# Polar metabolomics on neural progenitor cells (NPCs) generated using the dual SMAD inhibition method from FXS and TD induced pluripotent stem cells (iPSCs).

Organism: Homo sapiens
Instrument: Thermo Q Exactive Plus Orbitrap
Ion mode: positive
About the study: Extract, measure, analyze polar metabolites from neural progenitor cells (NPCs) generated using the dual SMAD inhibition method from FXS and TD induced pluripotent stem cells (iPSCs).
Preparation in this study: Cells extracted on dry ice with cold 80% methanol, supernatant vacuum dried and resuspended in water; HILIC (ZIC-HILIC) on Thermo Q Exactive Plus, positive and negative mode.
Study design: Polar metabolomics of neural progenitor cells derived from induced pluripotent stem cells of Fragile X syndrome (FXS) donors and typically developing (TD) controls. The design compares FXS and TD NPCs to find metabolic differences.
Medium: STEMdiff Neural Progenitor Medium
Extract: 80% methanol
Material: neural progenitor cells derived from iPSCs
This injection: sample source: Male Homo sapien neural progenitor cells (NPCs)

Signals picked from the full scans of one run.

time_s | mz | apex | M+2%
587 | 219.005 | 2.6e5 | -
587 | 237.016 | 1.8e5 | -
587 | 313.029 | 1.4e5 | -
587 | 179.049 | 1.3e5 | -
587 | 436.866 | 9.1e4 | -
587 | 380.858 | 7.6e4 | -
587 | 377.229 | 5.8e4 | -
587 | 379.916 | 5.2e4 | -
587 | 560.470 | 4.6e4 | -
587 | 297.242 | 4.5e4 | -
587 | 99.044 | 4.4e4 | -
588 | 303.047 | 2.3e5 | -
588 | 358.876 | 2.2e5 | -
588 | 104.111 | 1.4e5 | -
588 | 498.809 | 8.8e4 | -
588 | 105.104 | 7.6e4 | -
588 | 456.840 | 7.6e4 | -
588 | 168.077 | 6.1e4 | -
588 | 181.097 | 4.8e4 | -
588 | 156.150 | 4.2e4 | -
589 | 273.037 | 3.3e5 | -
589 | 205.082 | 2.1e5 | -
589 | 104.110 | 1.1e5 | -
589 | 461.188 | 6.3e4 | -
589 | 730.068 | 6.0e4 | -
589 | 111.075 | 5.0e4 | -
591 | 336.105 | 1.5e5 | -
591 | 747.908 | 1.3e5 | -
591 | 276.155 | 1.1e5 | -
591 | 408.272 | 7.7e4 | -
591 | 360.140 | 6.6e4 | -
591 | 116.053 | 5.8e4 | -
591 | 174.112 | 4.6e4 | -
592 | 455.090 | 9.2e4 | -
592 | 103.062 | 6.9e4 | -
592 | 155.118 | 6.9e4 | -
592 | 215.094 | 5.5e4 | -
592 | 105.070 | 4.9e4 | -
592 | 106.112 | 3.8e4 | -
594 | 725.926 | 4.1e5 | -
594 | 198.027 | 2.9e5 | -
594 | 649.022 | 2.0e5 | -
594 | 553.061 | 1.5e5 | -
594 | 97.029 | 9.5e4 | -
594 | 165.068 | 6.8e4 | -
594 | 649.931 | 6.6e4 | -
594 | 293.098 | 5.5e4 | -
594 | 169.097 | 5.5e4 | -
595 | 348.070 | 1.8e5 | -
595 | 388.181 | 1.6e5 | -
595 | 546.999 | 1.5e5 | -
595 | 186.016 | 9.1e4 | -
595 | 267.159 | 6.8e4 | -
595 | 124.044 | 6.0e4 | -
595 | 544.457 | 5.6e4 | -
595 | 142.061 | 4.3e4 | -
595 | 152.107 | 4.1e4 | -
597 | 222.116 | 6.0e5 | -
597 | 262.050 | 5.4e5 | -
597 | 298.115 | 1.1e5 | -
597 | 359.085 | 8.2e4 | -
597 | 647.935 | 7.8e4 | -
597 | 545.958 | 5.7e4 | -
597 | 213.185 | 5.0e4 | -
598 | 706.224 | 1.9e5 | -
598 | 97.029 | 1.6e5 | -
598 | 208.100 | 1.4e5 | -
598 | 551.952 | 1.3e5 | -
598 | 567.062 | 8.2e4 | -
598 | 912.003 | 8.0e4 | -
598 | 441.111 | 8.0e4 | -
598 | 213.094 | 7.0e4 | -
598 | 612.120 | 5.4e4 | -
598 | 226.122 | 5.4e4 | -
598 | 87.100 | 5.4e4 | -
598 | 228.123 | 4.5e4 | -
598 | 105.034 | 4.3e4 | -
598 | 114.128 | 4.2e4 | -
599 | 337.171 | 4.3e5 | -
599 | 144.048 | 2.4e5 | -
599 | 589.045 | 2.2e5 | -
599 | 705.939 | 1.7e5 | -
599 | 618.323 | 1.3e5 | -
599 | 212.084 | 8.1e4 | -
599 | 727.926 | 6.8e4 | -
599 | 511.011 | 6.1e4 | -
599 | 186.222 | 6.0e4 | -
599 | 290.146 | 5.4e4 | -
599 | 122.097 | 5.3e4 | -
599 | 174.149 | 4.9e4 | -
599 | 154.123 | 4.3e4 | -
599 | 135.067 | 4.1e4 | -
601 | 191.066 | 4.0e5 | -
601 | 618.198 | 2.6e5 | -
601 | 176.038 | 2.4e5 | -
601 | 567.970 | 2.0e5 | -
601 | 398.068 | 1.2e5 | -
601 | 629.948 | 1.1e5 | -
601 | 426.991 | 9.7e4 | -
601 | 167.082 | 6.2e4 | -
601 | 589.952 | 6.0e4 | -
602 | 366.096 | 2.2e5 | -
602 | 364.171 | 1.6e5 | -
602 | 274.014 | 8.7e4 | -
602 | 309.165 | 7.7e4 | -
602 | 706.654 | 5.6e4 | -
604 | 529.987 | 3.1e5 | -
604 | 617.947 | 3.0e5 | -
604 | 706.368 | 1.6e5 | -
604 | 313.112 | 8.7e4 | -
604 | 124.112 | 5.3e4 | -
604 | 125.060 | 4.4e4 | -
604 | 161.082 | 3.8e4 | -
605 | 205.155 | 5.9e5 | -
605 | 618.073 | 2.6e5 | -
605 | 319.113 | 2.0e5 | -
605 | 706.082 | 1.3e5 | -
605 | 257.153 | 7.6e4 | -
605 | 364.065 | 7.3e4 | -
605 | 551.969 | 6.9e4 | -
605 | 135.081 | 5.4e4 | -
605 | 362.211 | 4.9e4 | -
605 | 120.102 | 4.9e4 | -
605 | 141.077 | 4.0e4 | -
605 | 168.138 | 3.9e4 | -
607 | 617.822 | 2.4e5 | -
607 | 538.083 | 1.6e5 | -
607 | 358.876 | 9.3e4 | -
607 | 139.098 | 8.9e4 | -
607 | 618.449 | 8.5e4 | -
607 | 436.866 | 6.8e4 | -
607 | 373.911 | 5.4e4 | -
607 | 188.128 | 5.0e4 | -
607 | 150.091 | 4.8e4 | -
607 | 204.007 | 4.0e4 | -
608 | 306.094 | 2.8e5 | -
608 | 285.200 | 6.1e4 | -
608 | 191.093 | 5.1e4 | -
608 | 153.066 | 3.9e4 | -
609 | 134.045 | 2.3e5 | -
609 | 177.051 | 2.3e5 | -
609 | 705.795 | 6.5e4 | -
611 | 127.039 | 5.2e5 | -
611 | 261.037 | 4.5e5 | -
611 | 98.985 | 3.7e5 | -
611 | 243.026 | 3.3e5 | -
611 | 207.005 | 2.8e5 | -
611 | 278.063 | 2.0e5 | -
611 | 140.011 | 1.2e5 | -
611 | 199.033 | 7.9e4 | -
611 | 305.001 | 6.6e4 | -
611 | 199.169 | 5.3e4 | -
612 | 225.016 | 4.6e5 | -
612 | 744.082 | 2.6e5 | -
612 | 375.114 | 2.1e5 | -
612 | 109.029 | 1.4e5 | -
612 | 165.077 | 7.1e4 | -
612 | 123.081 | 5.8e4 | -
612 | 82.066 | 4.8e4 | -
614 | 87.092 | 5.7e5 | -
614 | 449.077 | 1.6e5 | -
614 | 333.058 | 1.0e5 | -
614 | 372.545 | 8.0e4 | -
614 | 109.065 | 6.0e4 | -
614 | 182.093 | 6.0e4 | -
614 | 129.055 | 5.5e4 | -
614 | 236.149 | 4.8e4 | -
615 | 85.029 | 5.4e4 | -
615 | 185.117 | 4.4e4 | -
617 | 102.055 | 6.1e5 | -
617 | 158.045 | 5.6e5 | -
617 | 269.077 | 3.9e5 | -
617 | 277.103 | 3.5e5 | -
617 | 446.117 | 2.8e5 | -
617 | 609.188 | 2.7e5 | -
617 | 131.053 | 2.0e5 | -
617 | 70.130 | 1.8e5 | -
617 | 647.143 | 1.0e5 | -
617 | 155.082 | 1.0e5 | -
617 | 136.039 | 9.9e4 | -
617 | 157.061 | 7.5e4 | -
617 | 208.982 | 6.5e4 | -
617 | 270.315 | 5.7e4 | -
617 | 243.074 | 5.6e4 | -
617 | 273.189 | 5.3e4 | -
617 | 81.616 | 5.3e4 | -
617 | 115.050 | 4.5e4 | -
618 | 263.087 | 4.1e5 | -
618 | 241.082 | 3.6e5 | -
618 | 408.161 | 2.4e5 | -
618 | 378.187 | 2.2e5 | -
618 | 404.202 | 2.0e5 | -
618 | 245.077 | 1.5e5 | -
618 | 392.166 | 1.2e5 | -
618 | 653.153 | 1.2e5 | -
618 | 523.021 | 1.2e5 | -
618 | 187.000 | 1.1e5 | -
618 | 76.274 | 1.1e5 | -
618 | 475.203 | 8.1e4 | -
618 | 195.076 | 8.0e4 | -
